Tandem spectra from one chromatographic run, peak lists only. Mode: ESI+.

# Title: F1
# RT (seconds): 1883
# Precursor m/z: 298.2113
picco 130.065: 49,
picco 158.062: 45,
picco 159.068: 1000,
picco 160.073: 235,
picco 172.076: 962,
picco 173.083: 350,
picco 174.087: 58,
picco 184.074: 67,
picco 185.084: 58,
picco 186.091: 138,
picco 187.096: 44,
picco 198.092: 54,
picco 199.098: 54,
picco 200.109: 51
$$$$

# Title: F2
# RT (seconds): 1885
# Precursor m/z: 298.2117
picco 158.059: 59,
picco 159.069: 1000,
picco 160.073: 201,
picco 172.076: 713,
picco 173.082: 307,
picco 184.076: 106,
picco 185.083: 116,
picco 186.093: 102,
picco 198.093: 47,
picco 200.107: 58,
picco 212.106: 43
$$$$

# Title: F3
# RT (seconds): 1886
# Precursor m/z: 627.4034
picco 138.058: 50,
picco 152.923: 45,
picco 168.071: 52,
picco 168.107: 48,
picco 264.281: 48,
picco 288.925: 121,
picco 314.214: 1000,
picco 314.328: 45,
picco 315.215: 195,
picco 353.143: 45,
picco 601.195: 52
$$$$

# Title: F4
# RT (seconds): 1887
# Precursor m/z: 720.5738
picco 164.008: 75,
picco 184.074: 1000,
picco 185.077: 133,
picco 221.221: 40,
picco 264.994: 46,
picco 283.017: 164,
picco 320.193: 42,
picco 383.186: 40,
picco 461.330: 125,
picco 577.523: 104,
picco 681.489: 48,
picco 720.583: 64
$$$$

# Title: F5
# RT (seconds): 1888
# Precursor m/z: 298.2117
picco 158.061: 45,
picco 159.068: 1000,
picco 160.074: 205,
picco 172.076: 796,
picco 173.083: 252,
picco 184.074: 84,
picco 185.083: 52,
picco 186.091: 104,
picco 198.091: 54
$$$$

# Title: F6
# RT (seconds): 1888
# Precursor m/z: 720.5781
picco 133.087: 46,
picco 184.073: 1000,
picco 185.078: 108,
picco 265.010: 41,
picco 283.022: 87,
picco 461.321: 126,
picco 465.352: 49,
picco 577.511: 57
$$$$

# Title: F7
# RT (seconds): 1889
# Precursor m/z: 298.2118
picco 158.060: 75,
picco 159.068: 1000,
picco 160.074: 174,
picco 172.076: 743,
picco 173.083: 285,
picco 174.085: 41,
picco 184.074: 53,
picco 185.082: 57,
picco 186.092: 104,
picco 198.093: 90,
picco 199.100: 46
$$$$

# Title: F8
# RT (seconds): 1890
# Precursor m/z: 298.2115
picco 159.068: 1000,
picco 160.074: 163,
picco 172.076: 750,
picco 173.082: 241,
picco 186.092: 78,
picco 198.093: 55
$$$$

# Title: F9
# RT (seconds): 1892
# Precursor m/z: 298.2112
picco 158.059: 69,
picco 159.068: 1000,
picco 160.073: 146,
picco 172.076: 711,
picco 173.082: 205,
picco 184.077: 102,
picco 185.085: 61,
picco 186.090: 78,
picco 198.090: 71,
picco 199.099: 57,
picco 200.108: 49,
picco 214.121: 44,
picco 226.123: 40
$$$$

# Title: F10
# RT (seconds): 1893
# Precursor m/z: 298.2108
picco 120.044: 66,
picco 158.060: 53,
picco 159.068: 1000,
picco 160.072: 67,
picco 172.077: 789,
picco 173.083: 142,
picco 183.069: 152,
picco 184.078: 100,
picco 185.086: 122,
picco 186.091: 211,
picco 197.082: 67,
picco 198.093: 75,
picco 199.097: 59,
picco 200.102: 59,
picco 210.091: 88,
picco 225.118: 53,
picco 240.139: 57,
picco 296.201: 88
$$$$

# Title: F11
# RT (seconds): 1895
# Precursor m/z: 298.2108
picco 145.053: 87,
picco 158.058: 67,
picco 159.068: 1000,
picco 160.073: 118,
picco 172.076: 667,
picco 173.083: 120,
picco 183.069: 103,
picco 184.074: 179,
picco 185.087: 67,
picco 186.093: 118,
picco 196.078: 77,
picco 198.090: 136,
picco 210.089: 167,
picco 211.104: 167,
picco 225.116: 100,
picco 226.116: 108,
picco 254.956: 69,
picco 296.199: 192
$$$$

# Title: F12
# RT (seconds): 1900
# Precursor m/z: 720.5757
picco 184.074: 1000,
picco 185.077: 117,
picco 186.078: 50,
picco 283.020: 131,
picco 461.322: 57,
picco 578.525: 51
$$$$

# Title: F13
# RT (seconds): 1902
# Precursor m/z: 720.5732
picco 120.969: 41,
picco 184.074: 1000,
picco 185.076: 227,
picco 283.020: 82,
picco 382.272: 46,
picco 461.319: 67,
picco 577.515: 55
$$$$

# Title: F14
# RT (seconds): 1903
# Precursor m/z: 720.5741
picco 184.074: 1000,
picco 185.074: 135,
picco 186.079: 62,
picco 283.020: 93,
picco 284.017: 47,
picco 461.324: 103,
picco 462.323: 74,
picco 535.469: 51,
picco 720.582: 51
$$$$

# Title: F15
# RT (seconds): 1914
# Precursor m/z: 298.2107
picco 103.071: 109,
picco 109.065: 106,
picco 109.100: 82,
picco 123.119: 86,
picco 135.970: 82,
picco 159.068: 875,
picco 160.075: 133,
picco 172.077: 1000,
picco 173.080: 141,
picco 184.076: 109,
picco 185.079: 86,
picco 198.095: 102,
picco 199.096: 188,
picco 200.106: 160,
picco 205.081: 94,
picco 210.091: 152,
picco 214.131: 86,
picco 239.162: 86
$$$$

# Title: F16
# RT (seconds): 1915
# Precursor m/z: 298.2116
picco 61.085: 55,
picco 106.068: 53,
picco 158.058: 110,
picco 159.068: 852,
picco 160.071: 214,
picco 161.075: 74,
picco 172.076: 829,
picco 173.083: 362,
picco 186.091: 235,
picco 188.070: 49,
picco 198.092: 102,
picco 199.097: 72,
picco 200.106: 95,
picco 201.130: 47,
picco 210.086: 68,
picco 212.104: 74,
picco 224.102: 49,
picco 298.216: 1000
$$$$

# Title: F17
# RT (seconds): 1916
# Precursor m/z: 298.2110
picco 158.060: 51,
picco 159.068: 1000,
picco 160.073: 204,
picco 161.079: 54,
picco 172.076: 721,
picco 173.082: 223,
picco 174.088: 92,
picco 183.071: 46,
picco 184.076: 120,
picco 185.085: 49,
picco 186.093: 107,
picco 198.091: 70,
picco 199.097: 51,
picco 200.110: 62,
picco 211.097: 57,
picco 212.105: 58,
picco 296.203: 166
$$$$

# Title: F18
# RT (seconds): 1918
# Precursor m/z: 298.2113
picco 130.065: 42,
picco 158.061: 53,
picco 159.068: 1000,
picco 160.072: 124,
picco 172.076: 823,
picco 173.082: 245,
picco 184.077: 46,
picco 185.085: 56,
picco 186.091: 130,
picco 198.090: 66,
picco 199.098: 102,
picco 210.091: 49,
picco 296.199: 70
$$$$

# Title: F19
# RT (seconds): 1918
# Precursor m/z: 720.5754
picco 164.011: 41,
picco 184.074: 1000,
picco 185.074: 100,
picco 283.019: 238,
picco 461.332: 58,
picco 479.328: 48,
picco 539.432: 60,
picco 577.528: 77
$$$$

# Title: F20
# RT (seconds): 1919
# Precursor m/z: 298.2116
picco 145.052: 45,
picco 158.058: 86,
picco 159.068: 1000,
picco 160.073: 170,
picco 172.076: 699,
picco 173.083: 278,
picco 183.068: 55,
picco 184.074: 75,
picco 185.082: 93,
picco 186.094: 78,
picco 198.092: 97,
picco 210.091: 40
$$$$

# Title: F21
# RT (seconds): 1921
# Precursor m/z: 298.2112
picco 130.063: 60,
picco 159.068: 1000,
picco 160.073: 151,
picco 172.076: 934,
picco 173.083: 345,
picco 174.089: 58,
picco 184.076: 120,
picco 186.094: 107,
picco 198.091: 95,
picco 199.099: 75,
picco 200.105: 45,
picco 213.120: 40,
picco 228.136: 47,
picco 296.200: 54
$$$$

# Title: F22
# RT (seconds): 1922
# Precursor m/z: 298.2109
picco 158.060: 86,
picco 159.068: 861,
picco 160.074: 122,
picco 172.077: 1000,
picco 173.082: 198,
picco 174.087: 58,
picco 184.076: 86,
picco 185.086: 68,
picco 186.092: 47,
picco 187.095: 74,
picco 198.090: 92,
picco 199.101: 78,
picco 200.106: 97,
picco 211.095: 46,
picco 212.103: 53,
picco 214.124: 50,
picco 225.113: 49,
picco 296.199: 71
$$$$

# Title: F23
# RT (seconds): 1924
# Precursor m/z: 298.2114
picco 100.075: 56,
picco 154.064: 59,
picco 159.068: 1000,
picco 159.102: 64,
picco 160.073: 260,
picco 172.076: 745,
picco 173.085: 352,
picco 176.903: 64,
picco 183.067: 98,
picco 184.076: 134,
picco 185.086: 120,
picco 185.131: 59,
picco 196.071: 70,
picco 197.121: 70,
picco 198.089: 179,
picco 200.108: 101,
picco 214.123: 59,
picco 296.198: 67
$$$$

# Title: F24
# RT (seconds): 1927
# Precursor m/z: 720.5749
picco 184.074: 1000,
picco 185.078: 106,
picco 186.079: 47,
picco 283.019: 103,
picco 461.322: 67,
picco 577.517: 58,
picco 720.582: 69
$$$$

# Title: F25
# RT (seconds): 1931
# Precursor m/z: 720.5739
picco 106.949: 41,
picco 184.074: 1000,
picco 185.079: 141,
picco 283.020: 123,
picco 461.330: 68,
picco 577.513: 49,
picco 578.528: 55
$$$$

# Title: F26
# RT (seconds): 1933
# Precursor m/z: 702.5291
picco 109.098: 105,
picco 113.132: 101,
picco 135.116: 139,
picco 149.046: 101,
picco 158.963: 172,
picco 164.023: 101,
picco 226.950: 298,
picco 265.269: 134,
picco 279.270: 189,
picco 294.939: 298,
picco 339.288: 1000,
picco 340.292: 391,
picco 364.261: 500,
picco 366.251: 113,
picco 383.171: 109,
picco 439.341: 437,
picco 440.343: 122,
picco 562.533: 118
$$$$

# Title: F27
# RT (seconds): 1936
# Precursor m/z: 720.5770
picco 184.073: 1000,
picco 185.073: 133,
picco 283.020: 129,
picco 439.336: 44,
picco 461.327: 76
$$$$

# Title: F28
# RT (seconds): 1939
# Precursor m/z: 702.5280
picco 125.062: 98,
picco 158.965: 220,
picco 173.079: 114,
picco 184.074: 163,
picco 226.951: 335,
picco 261.272: 94,
picco 265.254: 98,
picco 279.270: 176,
picco 294.941: 135,
picco 313.277: 102,
picco 339.289: 1000,
picco 340.291: 200,
picco 362.928: 143,
picco 364.260: 229,
picco 365.269: 131,
picco 439.344: 465,
picco 440.341: 245,
picco 563.549: 114
$$$$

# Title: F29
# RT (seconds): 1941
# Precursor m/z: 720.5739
picco 184.074: 1000,
picco 185.076: 113,
picco 283.018: 109,
picco 461.324: 67
$$$$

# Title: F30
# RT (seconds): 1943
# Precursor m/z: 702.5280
picco 97.064: 94,
picco 123.113: 154,
picco 158.964: 218,
picco 169.107: 86,
picco 184.078: 109,
picco 226.953: 184,
picco 265.251: 120,
picco 279.270: 169,
picco 294.942: 139,
picco 298.922: 98,
picco 339.291: 1000,
picco 340.293: 459,
picco 364.265: 226,
picco 439.345: 203,
picco 440.341: 259,
picco 462.295: 102,
picco 561.537: 117,
picco 563.549: 109
$$$$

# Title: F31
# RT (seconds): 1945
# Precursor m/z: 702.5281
picco 111.120: 99,
picco 135.116: 153,
picco 158.966: 202,
picco 169.195: 95,
picco 184.073: 153,
picco 207.995: 126,
picco 223.065: 115,
picco 226.953: 221,
picco 261.258: 115,
picco 279.273: 134,
picco 294.939: 172,
picco 339.290: 1000,
picco 340.297: 206,
picco 364.261: 134,
picco 401.074: 103,
picco 439.340: 561,
picco 440.347: 191,
picco 564.540: 122
$$$$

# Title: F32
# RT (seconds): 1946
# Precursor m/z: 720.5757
picco 164.008: 44,
picco 184.074: 1000,
picco 185.079: 168,
picco 283.021: 75,
picco 439.345: 65,
picco 461.330: 111,
picco 464.350: 43
$$$$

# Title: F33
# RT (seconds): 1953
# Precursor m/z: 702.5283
picco 155.015: 111,
picco 158.965: 295,
picco 184.076: 287,
picco 226.951: 332,
picco 267.268: 131,
picco 279.274: 238,
picco 294.938: 180,
picco 313.275: 111,
picco 339.291: 1000,
picco 340.296: 160,
picco 341.301: 98,
picco 361.227: 107,
picco 364.265: 287,
picco 439.339: 320,
picco 440.343: 332,
picco 441.341: 115,
picco 562.523: 127,
picco 563.543: 115
$$$$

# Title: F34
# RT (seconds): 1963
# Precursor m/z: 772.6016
picco 104.109: 62,
picco 115.076: 62,
picco 125.004: 62,
picco 158.958: 93,
picco 177.090: 68,
picco 184.074: 1000,
picco 226.952: 322,
picco 228.960: 68,
picco 264.277: 62,
picco 283.029: 68,
picco 294.939: 177,
picco 300.985: 77,
picco 303.176: 74,
picco 362.922: 217,
picco 431.922: 65,
picco 629.456: 62,
picco 709.490: 74,
picco 769.541: 74
$$$$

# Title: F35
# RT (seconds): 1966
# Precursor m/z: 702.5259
picco 109.100: 111,
picco 135.113: 94,
picco 158.965: 222,
picco 184.075: 124,
picco 226.950: 188,
picco 247.240: 94,
picco 279.270: 239,
picco 294.935: 209,
picco 339.291: 1000,
picco 340.293: 265,
picco 364.260: 286,
picco 365.263: 124,
picco 397.260: 115,
picco 439.341: 461,
picco 440.347: 218,
picco 521.428: 137,
picco 561.521: 167,
picco 564.522: 98
$$$$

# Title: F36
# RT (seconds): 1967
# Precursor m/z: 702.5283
picco 150.140: 71,
picco 158.963: 320,
picco 208.002: 89,
picco 226.956: 283,
picco 265.251: 98,
picco 279.269: 89,
picco 294.938: 120,
picco 339.291: 1000,
picco 340.292: 222,
picco 341.297: 145,
picco 371.165: 80,
picco 395.317: 166,
picco 439.344: 342,
picco 440.344: 169,
picco 517.385: 86,
picco 521.420: 80,
picco 562.528: 98,
picco 563.546: 86
$$$$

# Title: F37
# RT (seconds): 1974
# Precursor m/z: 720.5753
picco 125.001: 62,
picco 184.073: 1000,
picco 185.077: 139,
picco 283.022: 125,
picco 461.327: 89,
picco 462.333: 42,
picco 577.516: 56,
picco 578.519: 49
$$$$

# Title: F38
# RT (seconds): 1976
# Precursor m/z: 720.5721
picco 158.967: 46,
picco 184.073: 1000,
picco 185.081: 107,
picco 186.074: 44,
picco 226.957: 42,
picco 283.022: 117,
picco 439.339: 59,
picco 461.325: 45,
picco 577.518: 40,
picco 578.521: 61
$$$$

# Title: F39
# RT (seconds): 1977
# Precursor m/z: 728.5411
picco 97.067: 111,
picco 109.101: 98,
picco 121.106: 103,
picco 151.150: 98,
picco 169.197: 94,
picco 179.107: 115,
picco 184.075: 103,
picco 221.189: 94,
picco 307.299: 103,
picco 312.325: 94,
picco 337.274: 1000,
picco 338.279: 188,
picco 339.291: 402,
picco 341.303: 150,
picco 390.285: 124,
picco 392.285: 141,
picco 465.381: 111,
picco 682.495: 103
$$$$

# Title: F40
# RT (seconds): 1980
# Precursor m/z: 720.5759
picco 158.961: 43,
picco 164.007: 46,
picco 184.074: 1000,
picco 185.077: 103,
picco 283.018: 113,
picco 285.023: 51,
picco 461.327: 105,
picco 577.517: 141,
picco 720.577: 59
$$$$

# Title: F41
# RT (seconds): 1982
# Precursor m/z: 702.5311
picco 121.098: 95,
picco 158.963: 216,
picco 199.214: 114,
picco 226.952: 405,
picco 240.237: 106,
picco 265.249: 140,
picco 279.267: 239,
picco 294.942: 144,
picco 339.291: 1000,
picco 340.289: 303,
picco 341.286: 102,
picco 342.305: 117,
picco 359.076: 102,
picco 364.259: 375,
picco 439.344: 348,
picco 440.335: 102,
picco 561.517: 102,
picco 564.551: 110
$$$$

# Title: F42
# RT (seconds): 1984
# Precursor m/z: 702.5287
picco 107.084: 80,
picco 145.103: 83,
picco 149.136: 80,
picco 158.963: 337,
picco 217.159: 80,
picco 223.196: 87,
picco 226.949: 313,
picco 279.268: 140,
picco 283.016: 93,
picco 339.290: 1000,
picco 340.295: 210,
picco 364.261: 277,
picco 438.305: 117,
picco 439.341: 310,
picco 561.518: 123,
picco 563.535: 147,
picco 564.542: 120,
picco 664.877: 83
$$$$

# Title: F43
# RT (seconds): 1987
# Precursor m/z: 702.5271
picco 135.116: 152,
picco 164.013: 89,
picco 207.997: 101,
picco 226.950: 307,
picco 280.273: 128,
picco 294.941: 140,
picco 313.273: 167,
picco 339.289: 1000,
picco 340.291: 389,
picco 362.937: 93,
picco 364.262: 148,
picco 365.263: 140,
picco 439.345: 160,
picco 440.344: 93,
picco 498.252: 89,
picco 561.527: 183,
picco 562.528: 121,
picco 563.543: 191
$$$$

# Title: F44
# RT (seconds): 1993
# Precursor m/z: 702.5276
picco 107.973: 92,
picco 123.115: 96,
picco 129.128: 108,
picco 158.966: 179,
picco 163.158: 96,
picco 226.951: 530,
picco 247.246: 124,
picco 267.271: 100,
picco 294.938: 131,
picco 339.289: 1000,
picco 340.292: 522,
picco 355.070: 143,
picco 362.932: 163,
picco 364.260: 303,
picco 365.257: 159,
picco 439.345: 255,
picco 440.348: 163,
picco 563.547: 267
$$$$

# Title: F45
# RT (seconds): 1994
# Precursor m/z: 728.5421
picco 119.084: 85,
picco 121.101: 88,
picco 135.116: 81,
picco 149.131: 88,
picco 164.003: 142,
picco 184.074: 100,
picco 207.995: 100,
picco 308.297: 131,
picco 320.869: 85,
picco 320.948: 85,
picco 337.275: 1000,
picco 338.276: 323,
picco 339.291: 292,
picco 340.293: 119,
picco 392.297: 123,
picco 393.294: 85,
picco 465.346: 123,
picco 588.539: 85
$$$$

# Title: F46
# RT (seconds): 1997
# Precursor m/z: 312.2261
picco 105.035: 56,
picco 117.070: 59,
picco 130.070: 74,
picco 149.060: 68,
picco 158.061: 59,
picco 159.067: 1000,
picco 160.075: 180,
picco 172.075: 434,
picco 173.081: 186,
picco 186.092: 77,
picco 187.098: 56,
picco 198.093: 100,
picco 199.096: 147,
picco 200.104: 68,
picco 201.111: 56,
picco 214.118: 71,
picco 228.139: 59,
picco 256.174: 62
$$$$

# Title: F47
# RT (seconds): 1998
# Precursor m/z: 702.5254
picco 158.965: 265,
picco 184.073: 131,
picco 207.998: 131,
picco 226.951: 377,
picco 265.261: 154,
picco 279.267: 146,
picco 294.942: 173,
picco 339.291: 1000,
picco 340.296: 358,
picco 362.937: 119,
picco 364.260: 238,
picco 425.331: 100,
picco 430.914: 100,
picco 439.343: 242,
picco 440.345: 192,
picco 561.522: 161,
picco 563.540: 115,
picco 564.533: 173
$$$$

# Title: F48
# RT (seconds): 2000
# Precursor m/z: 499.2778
picco 120.966: 64,
picco 142.970: 64,
picco 158.964: 275,
picco 159.798: 68,
picco 169.049: 346,
picco 183.098: 539,
picco 184.101: 180,
picco 201.109: 71,
picco 211.130: 386,
picco 226.952: 197,
picco 294.938: 71,
picco 329.074: 81,
picco 329.159: 319,
picco 330.160: 180,
picco 353.230: 1000,
picco 354.239: 156,
picco 357.190: 339,
picco 388.205: 71
$$$$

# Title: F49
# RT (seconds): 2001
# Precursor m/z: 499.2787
picco 121.008: 97,
picco 123.115: 66,
picco 158.964: 169,
picco 169.050: 221,
picco 183.099: 740,
picco 185.104: 69,
picco 189.059: 73,
picco 200.956: 63,
picco 211.132: 251,
picco 212.139: 130,
picco 226.958: 91,
picco 329.157: 547,
picco 331.167: 85,
picco 353.231: 1000,
picco 354.231: 166,
picco 357.187: 214,
picco 395.243: 73,
picco 459.246: 118
$$$$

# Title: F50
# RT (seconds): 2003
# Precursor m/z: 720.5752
picco 124.999: 49,
picco 184.073: 1000,
picco 185.079: 111,
picco 283.016: 110
$$$$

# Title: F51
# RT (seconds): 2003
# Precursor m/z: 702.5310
picco 111.116: 106,
picco 112.122: 106,
picco 121.104: 106,
picco 158.966: 301,
picco 226.952: 530,
picco 262.266: 114,
picco 266.252: 114,
picco 266.285: 131,
picco 280.267: 127,
picco 313.280: 136,
picco 339.290: 1000,
picco 340.293: 369,
picco 362.928: 119,
picco 364.263: 119,
picco 439.342: 407,
picco 440.339: 212,
picco 563.546: 110,
picco 564.549: 153
$$$$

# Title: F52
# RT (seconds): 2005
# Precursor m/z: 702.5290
picco 97.065: 76,
picco 121.100: 101,
picco 135.114: 84,
picco 184.072: 64,
picco 226.950: 294,
picco 247.247: 64,
picco 265.258: 84,
picco 279.263: 143,
picco 294.926: 101,
picco 307.292: 76,
picco 321.992: 70,
picco 339.290: 1000,
picco 340.293: 160,
picco 364.262: 160,
picco 430.911: 81,
picco 439.349: 241,
picco 440.345: 151,
picco 561.522: 134
$$$$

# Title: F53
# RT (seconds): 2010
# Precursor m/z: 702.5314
picco 115.072: 81,
picco 158.965: 351,
picco 184.076: 114,
picco 226.952: 465,
picco 261.252: 133,
picco 265.252: 140,
picco 279.272: 155,
picco 294.938: 111,
picco 339.291: 1000,
picco 340.293: 347,
picco 357.194: 81,
picco 359.219: 85,
picco 364.260: 362,
picco 439.343: 266,
picco 440.338: 103,
picco 470.799: 85,
picco 521.421: 89,
picco 563.526: 92
$$$$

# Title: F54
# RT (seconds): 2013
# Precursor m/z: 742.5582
picco 164.005: 44,
picco 184.074: 1000,
picco 185.079: 84,
picco 193.082: 40,
picco 239.230: 42,
picco 286.984: 84,
picco 398.065: 50,
picco 561.409: 42,
picco 603.520: 42,
picco 604.525: 53,
picco 604.557: 67,
picco 683.500: 128,
picco 684.485: 61,
picco 740.501: 42
$$$$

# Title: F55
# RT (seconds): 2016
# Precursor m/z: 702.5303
picco 95.088: 92,
picco 158.967: 100,
picco 184.072: 131,
picco 207.999: 167,
picco 226.954: 283,
picco 265.250: 155,
picco 279.269: 215,
picco 294.935: 163,
picco 339.289: 1000,
picco 340.290: 578,
picco 341.293: 151,
picco 364.259: 127,
picco 365.259: 116,
picco 438.296: 147,
picco 439.342: 629,
picco 561.523: 112,
picco 562.295: 96,
picco 563.548: 143
$$$$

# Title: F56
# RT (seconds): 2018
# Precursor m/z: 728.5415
picco 122.104: 99,
picco 123.119: 95,
picco 126.064: 95,
picco 138.137: 91,
picco 164.009: 103,
picco 184.072: 136,
picco 217.197: 132,
picco 226.948: 128,
picco 245.225: 99,
picco 324.133: 99,
picco 332.354: 95,
picco 337.274: 1000,
picco 338.278: 284,
picco 339.290: 556,
picco 340.300: 165,
picco 390.280: 103,
picco 392.295: 173,
picco 587.524: 123
$$$$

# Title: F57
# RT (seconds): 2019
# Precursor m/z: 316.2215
picco 116.051: 43,
picco 120.045: 57,
picco 136.077: 43,
picco 144.045: 66,
picco 158.066: 97,
picco 159.069: 1000,
picco 160.070: 213,
picco 162.056: 516,
picco 163.062: 63,
picco 172.076: 462,
picco 173.081: 106,
picco 176.072: 57,
picco 186.091: 183,
picco 215.126: 47,
picco 228.137: 50,
picco 298.219: 145,
picco 299.216: 43
$$$$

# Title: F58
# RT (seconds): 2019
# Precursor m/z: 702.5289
picco 158.964: 129,
picco 180.048: 76,
picco 216.986: 79,
picco 226.951: 526,
picco 265.250: 132,
picco 265.276: 83,
picco 268.280: 89,
picco 279.266: 182,
picco 314.088: 79,
picco 314.279: 106,
picco 332.097: 86,
picco 339.290: 1000,
picco 340.296: 162,
picco 341.281: 86,
picco 364.261: 103,
picco 439.340: 268,
picco 440.345: 205,
picco 563.541: 83
$$$$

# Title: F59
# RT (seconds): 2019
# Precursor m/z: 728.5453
picco 107.084: 73,
picco 115.074: 73,
picco 141.161: 87,
picco 184.072: 94,
picco 247.246: 87,
picco 305.292: 76,
picco 307.294: 87,
picco 320.860: 108,
picco 337.273: 1000,
picco 338.274: 281,
picco 339.289: 212,
picco 340.294: 87,
picco 365.291: 80,
picco 366.149: 97,
picco 392.290: 139,
picco 499.438: 76,
picco 587.549: 118,
picco 590.555: 128
$$$$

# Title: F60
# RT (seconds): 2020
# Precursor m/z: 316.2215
picco 130.066: 66,
picco 144.044: 100,
picco 145.051: 41,
picco 158.059: 46,
picco 159.068: 1000,
picco 160.072: 180,
picco 162.055: 410,
picco 172.076: 318,
picco 173.085: 57,
picco 175.067: 87,
picco 186.091: 258,
picco 188.077: 46,
picco 200.106: 46,
picco 214.120: 65,
picco 215.128: 42,
picco 298.221: 72
$$$$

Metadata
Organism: Pseudomonas aeruginosa
MS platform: maXis
Preparation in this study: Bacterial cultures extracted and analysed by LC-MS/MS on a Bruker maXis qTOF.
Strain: PAO1
Genotype: wild type
Title: Paeruginosa PAO1 - PhzF2 metabolomics
